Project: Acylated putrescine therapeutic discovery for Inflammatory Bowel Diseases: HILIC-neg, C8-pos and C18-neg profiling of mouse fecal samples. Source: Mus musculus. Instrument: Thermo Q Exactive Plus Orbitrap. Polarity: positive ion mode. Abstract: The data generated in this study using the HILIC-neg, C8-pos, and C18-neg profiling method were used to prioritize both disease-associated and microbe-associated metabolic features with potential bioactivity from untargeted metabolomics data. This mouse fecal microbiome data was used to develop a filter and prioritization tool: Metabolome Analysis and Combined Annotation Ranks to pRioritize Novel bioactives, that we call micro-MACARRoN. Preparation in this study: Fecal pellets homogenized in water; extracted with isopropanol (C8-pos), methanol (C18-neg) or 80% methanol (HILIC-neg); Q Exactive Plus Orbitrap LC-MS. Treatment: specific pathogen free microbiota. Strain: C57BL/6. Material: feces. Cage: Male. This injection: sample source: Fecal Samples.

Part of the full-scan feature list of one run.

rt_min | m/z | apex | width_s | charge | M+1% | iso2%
7.55 | 591.418 | 1.0e6 | 6 | 1 | 50 | 9
7.55 | 624.807 | 6.9e5 | 9 | - | - | -
7.55 | 1021.748 | 3.4e5 | 7 | - | - | -
7.55 | 1044.264 | 3.1e5 | 8 | - | - | -
7.55 | 623.207 | 3.0e5 | 5 | - | - | -
7.56 | 653.455 | 7.9e5 | 4 | 1 | 47 | 15
7.56 | 794.911 | 7.0e5 | 7 | - | - | -
7.56 | 636.460 | 2.8e5 | 5 | - | - | -
7.56 | 611.949 | 4.7e5 | 8 | - | - | -
7.57 | 611.699 | 6.6e5 | 7 | 2 | 45 | -
7.57 | 670.235 | 3.7e5 | 5 | - | - | -
7.57 | 1043.762 | 2.8e5 | 8 | - | - | -
7.57 | 794.577 | 5.6e5 | 7 | 1 | 52 | -
7.57 | 530.898 | 5.2e5 | 6 | - | - | -
7.57 | 795.246 | 4.8e5 | 8 | - | - | -
7.57 | 590.187 | 3.3e5 | 6 | - | - | -
7.57 | 896.631 | 2.5e5 | 4 | 1 | 58 | -
7.58 | 688.180 | 4.9e5 | 10 | - | - | -
7.58 | 430.390 | 1.6e6 | 4 | 1 | 27 | -
7.58 | 600.692 | 6.3e5 | 9 | - | - | -
7.59 | 626.536 | 6.5e5 | 6 | 1 | 40 | -
7.59 | 1022.250 | 3.6e5 | 8 | - | - | -
7.59 | 520.142 | 3.5e5 | 7 | 2 | 35 | -
7.59 | 780.904 | 3.1e5 | 9 | - | - | -
7.59 | 435.347 | 2.6e5 | 6 | - | - | -
7.59 | 631.491 | 1.2e6 | 4 | 1 | 40 | 9
7.59 | 519.892 | 2.7e5 | 8 | 2 | 102 | -
7.60 | 765.225 | 1.0e6 | 8 | - | - | -
7.60 | 780.236 | 8.3e5 | 7 | - | - | -
7.60 | 589.685 | 7.2e5 | 8 | - | - | -
7.60 | 1000.237 | 4.3e5 | 10 | - | - | -
7.60 | 659.228 | 3.7e5 | 7 | - | - | -
7.61 | 658.977 | 3.6e5 | 5 | - | - | -
7.61 | 687.846 | 1.1e6 | 9 | - | - | -
7.61 | 589.435 | 6.6e5 | 7 | 2 | 83 | -
7.62 | 999.736 | 3.7e5 | 10 | 1 | 80 | -
7.62 | 765.894 | 7.4e5 | 8 | - | - | -
7.62 | 779.901 | 6.4e5 | 8 | - | - | -
7.62 | 780.570 | 5.9e5 | 9 | - | - | -
7.62 | 238.067 | 4.7e5 | 80 | - | - | -
7.63 | 578.427 | 6.2e5 | 9 | 2 | 97 | -
7.63 | 578.679 | 8.6e5 | 9 | 2 | 41 | -
7.63 | 278.245 | 3.4e5 | 68 | - | - | -
7.63 | 544.509 | 1.3e6 | 3 | 1 | 37 | 9
7.63 | 765.560 | 1.2e6 | 7 | 1 | 17 | -
7.63 | 659.478 | 3.0e5 | 6 | - | - | -
7.63 | 285.242 | 2.6e5 | 6 | - | - | -
7.64 | 637.215 | 6.4e5 | 5 | - | - | -
7.64 | 648.222 | 5.3e5 | 6 | - | - | -
7.64 | 636.964 | 4.3e5 | 8 | - | - | -
7.64 | 395.367 | 3.8e5 | 5 | 1 | 28 | -
7.64 | 647.971 | 3.5e5 | 7 | 1 | 32 | -
7.64 | 447.276 | 2.9e5 | 4 | - | - | -
7.65 | 611.536 | 8.2e5 | 6 | 1 | 42 | -
7.65 | 383.367 | 5.3e5 | 3 | 1 | 29 | -
7.65 | 977.722 | 5.1e5 | 9 | - | - | -
7.65 | 648.473 | 3.6e5 | 7 | - | - | -
7.65 | 843.274 | 2.8e5 | 4 | 3 | 154 | -
7.66 | 750.550 | 1.0e6 | 9 | 3 | 143 | -
7.66 | 610.577 | 8.9e5 | 4 | - | - | -
7.66 | 766.229 | 4.0e5 | 7 | - | - | -
7.66 | 456.404 | 1.2e6 | 3 | 1 | 29 | -
7.66 | 640.587 | 1.1e6 | 4 | 1 | 46 | 10
7.66 | 567.672 | 8.2e5 | 8 | 2 | 34 | -
7.66 | 567.923 | 7.0e5 | 6 | - | - | -
7.66 | 556.916 | 5.3e5 | 9 | - | - | -
7.66 | 450.379 | 2.5e5 | 4 | - | - | -
7.67 | 658.494 | 1.2e6 | 9 | - | - | -
7.67 | 637.465 | 5.2e5 | 7 | - | - | -
7.67 | 740.521 | 1.5e6 | 3 | 1 | 45 | 15
7.67 | 736.878 | 6.2e5 | 6 | - | - | -
7.67 | 611.580 | 3.9e5 | 4 | - | - | -
7.67 | 637.717 | 3.2e5 | 5 | - | - | -
7.67 | 556.665 | 8.9e5 | 7 | - | - | -
7.67 | 572.525 | 6.3e5 | 5 | - | - | -
7.67 | 404.389 | 5.7e5 | 4 | 1 | 36 | -
7.67 | 978.224 | 4.9e5 | 9 | 2 | 78 | -
7.67 | 843.943 | 3.4e5 | 7 | - | - | -
7.67 | 497.396 | 2.6e5 | 3 | - | - | -
7.68 | 461.361 | 3.5e5 | 5 | - | - | -
7.68 | 492.441 | 2.7e5 | 4 | - | - | -
7.68 | 423.380 | 1.5e6 | 3 | 1 | 28 | -
7.68 | 735.874 | 1.3e6 | 7 | 3 | 133 | -
7.68 | 955.709 | 1.1e6 | 9 | 2 | 109 | -
7.68 | 418.425 | 9.3e5 | 3 | 1 | 27 | -
7.68 | 369.351 | 8.8e5 | 4 | 1 | 29 | -
7.69 | 626.209 | 8.9e5 | 5 | - | - | -
7.69 | 401.399 | 8.7e5 | 3 | 1 | 25 | -
7.69 | 556.415 | 6.6e5 | 8 | - | - | -
7.69 | 658.829 | 5.6e5 | 9 | - | - | -
7.69 | 604.697 | 3.5e5 | 2 | - | - | -
7.69 | 556.530 | 2.6e5 | 6 | 1 | 37 | -
7.69 | 614.951 | 7.5e5 | 6 | - | - | -
7.69 | 828.599 | 3.8e5 | 8 | 3 | 135 | -
7.69 | 573.528 | 2.8e5 | 4 | - | - | -
7.69 | 397.368 | 2.6e5 | 4 | - | - | -
7.70 | 721.199 | 1.4e6 | 9 | 3 | 125 | -
7.70 | 736.543 | 1.2e6 | 9 | - | - | -
7.70 | 545.659 | 7.3e5 | 7 | - | - | -
7.70 | 545.408 | 6.5e5 | 7 | - | - | -
7.70 | 625.958 | 6.3e5 | 6 | 2 | 109 | -
7.70 | 447.383 | 3.9e5 | 5 | - | - | -
7.70 | 397.346 | 3.3e5 | 4 | - | - | -
7.70 | 722.537 | 2.8e5 | 5 | - | - | -
7.70 | 557.167 | 2.7e5 | 7 | - | - | -
7.70 | 438.346 | 3.5e5 | 6 | - | - | -
7.71 | 534.401 | 6.4e5 | 8 | - | - | -
7.71 | 814.927 | 3.1e5 | 8 | - | - | -
7.71 | 684.995 | 2.9e5 | 3 | - | - | -
7.71 | 415.357 | 1.2e6 | 4 | - | - | -
7.71 | 722.202 | 6.0e5 | 8 | - | - | -
7.71 | 1073.283 | 3.2e5 | 6 | - | - | -
7.71 | 600.496 | 3.2e5 | 4 | - | - | -
7.71 | 1095.297 | 3.1e5 | 5 | - | - | -
7.71 | 821.714 | 3.1e5 | 3 | 1 | 70 | -
7.71 | 1081.699 | 2.9e5 | 4 | - | - | -
7.71 | 721.868 | 1.6e6 | 6 | - | - | -
7.71 | 431.352 | 8.8e5 | 5 | 1 | 32 | -
7.71 | 603.945 | 7.1e5 | 8 | - | - | -
7.71 | 578.514 | 5.9e5 | 4 | - | - | -
7.71 | 615.453 | 5.7e5 | 8 | - | - | -
7.71 | 443.409 | 5.6e5 | 4 | - | - | -
7.71 | 813.923 | 5.4e5 | 5 | 3 | 147 | -
7.71 | 545.910 | 5.0e5 | 8 | - | - | -
7.71 | 1040.672 | 3.0e5 | 3 | 1 | 62 | -
7.71 | 684.745 | 2.7e5 | 7 | - | - | -
7.72 | 772.693 | 3.5e5 | 5 | - | - | -
7.72 | 799.583 | 9.9e5 | 7 | - | - | -
7.72 | 451.333 | 9.4e5 | 5 | 1 | 34 | -
7.72 | 626.710 | 3.7e5 | 7 | - | - | -
7.72 | 957.214 | 3.5e5 | 7 | - | - | -
7.72 | 1072.782 | 3.2e5 | 5 | - | - | -
7.72 | 1029.759 | 2.7e5 | 9 | - | - | -
7.72 | 829.601 | 2.5e5 | 2 | - | - | -
7.73 | 750.712 | 1.1e6 | 4 | 1 | 64 | 18
7.73 | 615.202 | 8.4e5 | 6 | 2 | 44 | -
7.73 | 814.594 | 5.1e5 | 6 | - | - | -
7.73 | 785.576 | 4.2e5 | 7 | - | - | -
7.73 | 445.423 | 1.3e6 | 6 | 1 | 24 | -
7.73 | 648.442 | 9.9e5 | 4 | 1 | 39 | -
7.73 | 534.652 | 9.4e5 | 5 | - | - | -
7.73 | 604.446 | 8.7e5 | 7 | - | - | -
7.73 | 471.431 | 4.5e5 | 5 | 1 | 41 | -
7.73 | 673.739 | 3.5e5 | 5 | - | - | -
7.73 | 714.551 | 3.1e5 | 3 | 1 | 37 | -
7.73 | 696.665 | 3.1e5 | 3 | - | - | -
7.74 | 592.938 | 8.0e5 | 7 | 1 | 23 | -
7.74 | 799.248 | 7.4e5 | 7 | 1 | 68 | -
7.74 | 662.732 | 4.4e5 | 6 | - | - | -
7.74 | 542.514 | 2.8e5 | 6 | - | - | -
7.74 | 673.486 | 3.0e5 | 5 | 2 | 97 | -
7.75 | 604.195 | 9.3e5 | 8 | - | - | -
7.75 | 799.917 | 7.1e5 | 8 | - | - | -
7.75 | 523.897 | 2.9e5 | 6 | - | - | -
7.75 | 593.440 | 8.1e5 | 6 | - | - | -
7.75 | 1029.258 | 4.2e5 | 7 | 1 | 31 | -
7.75 | 1050.768 | 3.7e5 | 8 | 2 | 121 | -
7.75 | 535.154 | 2.7e5 | 2 | - | - | -
7.75 | 877.632 | 2.6e5 | 6 | - | - | -
7.75 | 534.903 | 4.6e5 | 6 | - | - | -
7.76 | 449.396 | 1.0e6 | 4 | 1 | 33 | -
7.76 | 785.241 | 9.0e5 | 8 | - | - | -
7.76 | 444.441 | 5.9e5 | 4 | 1 | 27 | -
7.76 | 662.983 | 3.7e5 | 5 | - | - | -
7.76 | 427.415 | 3.6e5 | 5 | 1 | 27 | -
7.76 | 784.573 | 8.2e5 | 9 | - | - | -
7.77 | 582.434 | 7.0e5 | 7 | - | - | -
7.77 | 692.852 | 6.9e5 | 9 | - | - | -
7.77 | 1028.756 | 3.9e5 | 8 | - | - | -
7.77 | 692.517 | 1.3e6 | 9 | 1 | 7 | -
7.77 | 651.977 | 5.2e5 | 7 | - | - | -
7.77 | 678.510 | 2.7e5 | 7 | - | - | -
7.78 | 770.232 | 1.3e6 | 9 | 3 | 72 | -
7.78 | 784.907 | 1.2e6 | 9 | 1 | 17 | -
7.78 | 593.189 | 9.9e5 | 7 | 2 | 42 | -
7.78 | 582.183 | 9.3e5 | 8 | 2 | 52 | -
7.78 | 589.447 | 6.1e5 | 5 | 1 | 48 | -
7.78 | 741.549 | 3.6e5 | 6 | - | - | -
7.78 | 693.186 | 3.0e5 | 6 | - | - | -
7.78 | 523.395 | 4.2e5 | 9 | - | - | -
7.79 | 523.646 | 4.4e5 | 6 | - | - | -
7.79 | 862.956 | 3.2e5 | 6 | 3 | 90 | -
7.79 | 652.227 | 3.0e5 | 7 | - | - | -
7.79 | 769.897 | 1.0e6 | 8 | 1 | 51 | -
7.79 | 740.545 | 8.6e5 | 6 | - | - | -
7.79 | 581.932 | 7.7e5 | 9 | - | - | -
7.79 | 1006.743 | 4.3e5 | 9 | - | - | -
7.80 | 571.427 | 6.6e5 | 8 | - | - | -
7.80 | 756.225 | 4.9e5 | 7 | - | - | -
7.80 | 848.281 | 4.2e5 | 7 | - | - | -
7.80 | 560.671 | 3.0e5 | 7 | - | - | -
7.80 | 640.468 | 5.3e5 | 7 | 1 | 29 | -
7.80 | 878.620 | 3.6e5 | 4 | 1 | 46 | -
7.80 | 512.640 | 3.1e5 | 5 | - | - | -
7.81 | 640.719 | 7.1e5 | 7 | - | - | -
7.81 | 755.222 | 1.2e6 | 8 | 3 | 122 | -
7.81 | 651.726 | 5.4e5 | 6 | - | - | -
7.81 | 848.615 | 3.8e5 | 7 | - | - | -
7.82 | 640.970 | 5.2e5 | 9 | - | - | -
7.82 | 1007.245 | 5.0e5 | 10 | 2 | 73 | -
7.82 | 475.378 | 3.5e5 | 4 | 1 | 33 | -
7.82 | 847.947 | 3.5e5 | 6 | 1 | 67 | -
7.82 | 741.884 | 3.0e5 | 9 | - | - | -
7.82 | 571.176 | 9.4e5 | 7 | 2 | 35 | -
7.82 | 570.925 | 7.7e5 | 7 | - | - | -
7.82 | 636.593 | 4.1e5 | 5 | 1 | 42 | -
7.82 | 771.235 | 2.6e5 | 7 | - | - | -
7.83 | 425.399 | 4.2e5 | 5 | - | - | -
7.83 | 663.502 | 9.4e5 | 9 | - | - | -
7.83 | 641.221 | 3.7e5 | 6 | - | - | -
7.84 | 522.597 | 1.1e6 | 4 | 1 | 42 | -
7.84 | 409.383 | 9.0e5 | 9 | 1 | 37 | -
7.84 | 985.232 | 8.4e5 | 10 | 1 | 35 | -
7.84 | 629.713 | 7.4e5 | 9 | - | - | -
7.84 | 833.271 | 4.2e5 | 7 | 3 | 146 | -
7.84 | 474.452 | 3.2e5 | 4 | - | - | -
7.84 | 663.835 | 4.8e5 | 6 | - | - | -
7.84 | 427.393 | 3.2e5 | 11 | 1 | 43 | -
7.85 | 560.170 | 9.0e5 | 9 | - | - | -
7.85 | 559.919 | 6.9e5 | 8 | 2 | 80 | -
7.85 | 629.461 | 6.3e5 | 8 | 2 | 96 | -
7.85 | 430.404 | 4.5e5 | 5 | 1 | 31 | -
7.85 | 984.730 | 8.8e5 | 9 | 1 | 68 | -
7.85 | 655.491 | 4.2e5 | 4 | 1 | 39 | -
7.85 | 630.214 | 3.9e5 | 7 | - | - | -
7.86 | 726.875 | 7.2e5 | 8 | - | - | -
7.86 | 833.940 | 4.9e5 | 8 | - | - | -
7.86 | 687.999 | 2.9e5 | 6 | - | - | -
7.86 | 741.216 | 1.2e6 | 10 | - | - | -
7.87 | 625.501 | 3.8e5 | 4 | 1 | 36 | -
7.87 | 650.535 | 9.9e5 | 5 | 1 | 46 | -
7.88 | 549.163 | 7.8e5 | 9 | 2 | 36 | -
7.88 | 818.596 | 6.7e5 | 6 | 3 | 126 | -
7.88 | 548.912 | 6.3e5 | 9 | 2 | 104 | -
7.88 | 562.481 | 3.1e5 | 3 | - | - | -
7.88 | 738.505 | 2.8e5 | 4 | - | - | -
7.88 | 510.488 | 2.6e5 | 4 | 1 | 37 | -
7.88 | 803.920 | 7.7e5 | 7 | 3 | 136 | -
7.88 | 727.209 | 3.6e5 | 6 | - | - | -
7.88 | 618.706 | 9.8e5 | 7 | - | - | -
7.88 | 538.156 | 6.0e5 | 10 | - | - | -
7.89 | 726.540 | 1.3e6 | 9 | - | - | -
7.89 | 607.700 | 1.1e6 | 7 | - | - | -
7.89 | 574.532 | 6.4e5 | 5 | - | - | -
7.89 | 554.515 | 5.9e5 | 5 | 1 | 36 | -
7.89 | 706.598 | 5.1e5 | 4 | 1 | 52 | -
7.89 | 522.489 | 4.7e5 | 3 | 1 | 33 | -
7.89 | 540.499 | 4.3e5 | 4 | 1 | 41 | -
7.89 | 688.250 | 3.0e5 | 6 | 2 | 81 | -
7.89 | 617.514 | 2.5e5 | 5 | 1 | 49 | -
7.89 | 607.449 | 8.1e5 | 7 | 2 | 97 | -
7.89 | 676.992 | 3.6e5 | 5 | - | - | -
7.89 | 692.582 | 2.8e5 | 4 | 1 | 54 | -
7.90 | 711.865 | 1.4e6 | 8 | - | - | -
7.90 | 449.360 | 1.2e6 | 4 | 1 | 29 | -
7.90 | 618.456 | 7.7e5 | 8 | 2 | 93 | -
7.90 | 597.195 | 4.6e5 | 7 | - | - | -
7.90 | 538.407 | 4.1e5 | 8 | - | - | -
7.90 | 619.208 | 4.0e5 | 8 | - | - | -
7.90 | 734.629 | 3.7e5 | 7 | - | - | -
7.90 | 620.546 | 2.8e5 | 4 | - | - | -
7.90 | 701.607 | 2.7e5 | 3 | 1 | 50 | -
7.90 | 712.199 | 7.6e5 | 7 | - | - | -
7.90 | 577.502 | 6.9e5 | 13 | - | - | -
7.90 | 790.248 | 5.5e5 | 6 | - | - | -
7.90 | 665.985 | 4.9e5 | 6 | 2 | 109 | -
7.90 | 608.201 | 4.6e5 | 6 | - | - | -
7.90 | 1058.279 | 3.9e5 | 7 | - | - | -
7.90 | 526.520 | 3.1e5 | 4 | 1 | 39 | -
7.90 | 427.379 | 2.6e5 | 6 | - | - | -
7.91 | 740.547 | 8.0e5 | 5 | 1 | 47 | -
7.91 | 299.258 | 4.4e5 | 5 | - | - | -
7.92 | 576.499 | 1.6e6 | 13 | - | - | -
7.92 | 452.362 | 1.4e6 | 5 | - | - | -
7.92 | 664.491 | 1.2e6 | 3 | 1 | 33 | 46
7.92 | 596.693 | 1.1e6 | 8 | - | - | -
7.92 | 789.245 | 9.6e5 | 7 | 3 | 132 | -
7.92 | 698.556 | 9.4e5 | 3 | 1 | 44 | -
7.92 | 666.236 | 6.8e5 | 6 | 2 | 49 | -
7.92 | 654.979 | 5.7e5 | 5 | - | - | -
7.92 | 537.906 | 5.3e5 | 8 | - | - | -
7.92 | 700.491 | 5.1e5 | 4 | 1 | 37 | -
7.92 | 677.242 | 4.8e5 | 5 | 2 | 43 | -
7.92 | 488.434 | 4.0e5 | 5 | - | - | -
7.92 | 469.344 | 3.9e5 | 5 | - | - | -
7.92 | 481.382 | 3.5e5 | 4 | 1 | 38 | -
7.92 | 1057.777 | 3.4e5 | 7 | - | - | -
7.92 | 699.592 | 3.3e5 | 7 | - | - | -
7.92 | 581.454 | 2.9e5 | 12 | - | - | -
7.92 | 538.658 | 2.8e5 | 6 | - | - | -
7.92 | 497.377 | 2.6e5 | 16 | - | - | -
7.92 | 453.370 | 1.5e6 | 4 | 1 | 31 | -
7.92 | 552.499 | 7.4e5 | 4 | - | - | -
7.92 | 602.512 | 5.3e5 | 4 | - | - | -
7.92 | 804.923 | 4.9e5 | 6 | - | - | -
7.92 | 677.494 | 2.9e5 | 3 | - | - | -
7.92 | 596.442 | 8.4e5 | 7 | 2 | 112 | -
7.92 | 655.230 | 7.5e5 | 6 | - | - | -
7.92 | 691.514 | 2.8e5 | 3 | - | - | -
7.93 | 1035.765 | 4.4e5 | 6 | - | - | -
7.93 | 534.488 | 4.8e5 | 4 | 1 | 34 | -
7.93 | 592.435 | 3.4e5 | 4 | - | - | -
7.93 | 339.289 | 2.6e5 | 5 | - | - | -
7.94 | 585.436 | 8.5e5 | 9 | 2 | 104 | -
7.94 | 643.972 | 6.7e5 | 8 | - | - | -
7.94 | 625.552 | 5.7e5 | 6 | 1 | 39 | -
7.94 | 628.551 | 5.1e5 | 3 | 1 | 47 | -
7.94 | 586.188 | 5.0e5 | 6 | - | - | -
7.94 | 853.622 | 2.8e5 | 6 | - | - | -
7.94 | 553.502 | 2.7e5 | 4 | - | - | -
7.94 | 418.404 | 1.5e6 | 3 | 1 | 29 | -
7.94 | 774.569 | 1.3e6 | 8 | 3 | 122 | -
7.94 | 655.480 | 7.5e5 | 5 | - | - | -
7.94 | 395.367 | 6.6e5 | 5 | 1 | 32 | -
7.94 | 425.378 | 5.0e5 | 6 | 1 | 40 | -
7.94 | 574.481 | 5.0e5 | 5 | - | - | -
7.94 | 437.376 | 4.8e5 | 5 | 1 | 42 | -
7.94 | 867.628 | 4.4e5 | 6 | - | - | -
7.94 | 527.150 | 4.3e5 | 9 | 2 | 35 | -
7.94 | 655.731 | 3.8e5 | 7 | - | - | -
7.94 | 853.287 | 3.7e5 | 8 | - | - | -
7.94 | 447.360 | 3.0e5 | 5 | - | - | -
7.95 | 644.725 | 3.5e5 | 8 | - | - | -
7.95 | 527.401 | 3.3e5 | 5 | - | - | -
7.95 | 761.232 | 3.1e5 | 7 | - | - | -
7.95 | 415.394 | 3.0e5 | 4 | - | - | -
7.96 | 585.687 | 1.1e6 | 8 | - | - | -
7.96 | 867.963 | 2.9e5 | 6 | - | - | -
7.96 | 574.430 | 7.4e5 | 9 | - | - | -
7.96 | 867.294 | 2.9e5 | 6 | - | - | -
7.96 | 1014.253 | 8.4e5 | 8 | 1 | 31 | -
7.96 | 644.474 | 7.0e5 | 7 | - | - | -
7.96 | 1036.266 | 4.5e5 | 9 | - | - | -
7.96 | 683.183 | 4.4e5 | 8 | - | - | -
7.97 | 759.894 | 1.4e6 | 9 | 3 | 135 | -
7.97 | 574.680 | 1.1e6 | 9 | - | - | -
7.97 | 644.223 | 7.5e5 | 8 | - | - | -
7.97 | 475.378 | 4.9e5 | 5 | - | - | -
7.97 | 852.619 | 4.0e5 | 8 | 3 | 137 | -
7.97 | 689.559 | 6.1e5 | 4 | 1 | 49 | -
7.97 | 412.366 | 3.2e5 | 5 | - | - | -
7.97 | 515.893 | 2.8e5 | 8 | - | - | -
7.98 | 682.848 | 1.1e6 | 9 | - | - | -
7.98 | 1013.751 | 7.1e5 | 9 | 1 | 75 | -
7.98 | 719.570 | 5.0e5 | 3 | 1 | 40 | -
7.98 | 526.899 | 4.2e5 | 8 | - | - | -
7.98 | 633.217 | 9.4e5 | 8 | 2 | 43 | -
7.99 | 641.510 | 1.0e6 | 4 | 1 | 39 | -
7.99 | 560.504 | 8.3e5 | 4 | 1 | 49 | -
7.99 | 622.461 | 8.0e5 | 8 | - | - | -
7.99 | 563.924 | 7.7e5 | 9 | - | - | -
7.99 | 838.278 | 7.0e5 | 9 | 1 | 20 | -
7.99 | 574.931 | 6.9e5 | 9 | - | - | -
7.99 | 838.612 | 5.2e5 | 7 | - | - | -
7.99 | 636.497 | 5.0e5 | 4 | 1 | 42 | -
7.99 | 516.143 | 4.9e5 | 6 | - | - | -
7.99 | 575.182 | 3.9e5 | 6 | - | - | -
7.99 | 746.557 | 3.1e5 | 8 | - | - | -
7.99 | 411.362 | 1.1e6 | 4 | - | - | -
7.99 | 658.537 | 3.0e5 | 4 | - | - | -
7.99 | 516.394 | 2.7e5 | 6 | - | - | -
8.00 | 563.674 | 1.1e6 | 8 | - | - | -
8.00 | 632.966 | 6.3e5 | 8 | 1 | 34 | -
8.00 | 564.175 | 3.3e5 | 8 | - | - | -
8.00 | 731.212 | 1.3e6 | 10 | - | - | -
8.00 | 621.959 | 7.7e5 | 8 | 1 | 23 | -
8.00 | 837.943 | 5.6e5 | 6 | 1 | 47 | -
8.00 | 582.486 | 5.3e5 | 5 | 1 | 41 | -
8.00 | 542.494 | 2.6e5 | 4 | - | - | -
8.00 | 745.219 | 1.5e6 | 10 | 3 | 131 | -
8.00 | 622.210 | 1.1e6 | 7 | 2 | 40 | -
8.00 | 702.760 | 2.5e5 | 6 | - | - | -
8.01 | 823.268 | 6.6e5 | 7 | 3 | 123 | -
8.01 | 691.502 | 2.7e5 | 3 | 2 | 119 | -
8.01 | 563.423 | 7.6e5 | 8 | - | - | -
8.02 | 558.537 | 2.9e5 | 8 | - | - | -
8.02 | 808.927 | 1.0e6 | 9 | 1 | 22 | -
8.02 | 552.667 | 7.5e5 | 9 | - | - | -
8.02 | 633.468 | 7.2e5 | 8 | - | - | -
8.02 | 742.538 | 6.2e5 | 4 | 1 | 40 | -
8.02 | 688.492 | 3.3e5 | 4 | - | - | -
8.03 | 435.360 | 1.2e6 | 5 | 1 | 34 | -
8.03 | 731.546 | 8.6e5 | 7 | - | - | -
8.03 | 552.414 | 6.9e5 | 7 | 2 | 84 | -
8.03 | 680.998 | 3.4e5 | 8 | - | - | -
8.03 | 691.753 | 3.3e5 | 6 | 2 | 56 | -
8.04 | 732.598 | 1.5e6 | 4 | 1 | 49 | 12
8.04 | 808.592 | 7.4e5 | 8 | 1 | 52 | -
8.04 | 665.656 | 5.3e5 | 4 | 1 | 44 | -
8.04 | 731.881 | 2.8e5 | 9 | - | - | -
8.04 | 611.204 | 1.1e6 | 7 | 2 | 50 | -
8.04 | 809.261 | 6.7e5 | 10 | - | - | -
8.04 | 680.747 | 4.7e5 | 7 | 2 | 46 | -
8.05 | 754.581 | 1.2e6 | 5 | 1 | 52 | 15
8.05 | 610.953 | 8.0e5 | 8 | 1 | 27 | -
8.05 | 669.489 | 4.1e5 | 6 | 1 | 40 | -
8.05 | 1087.300 | 3.1e5 | 9 | - | - | -
8.06 | 680.497 | 3.0e5 | 8 | - | - | -
8.06 | 648.556 | 2.8e5 | 4 | - | - | -
8.06 | 716.537 | 1.5e6 | 9 | - | - | -
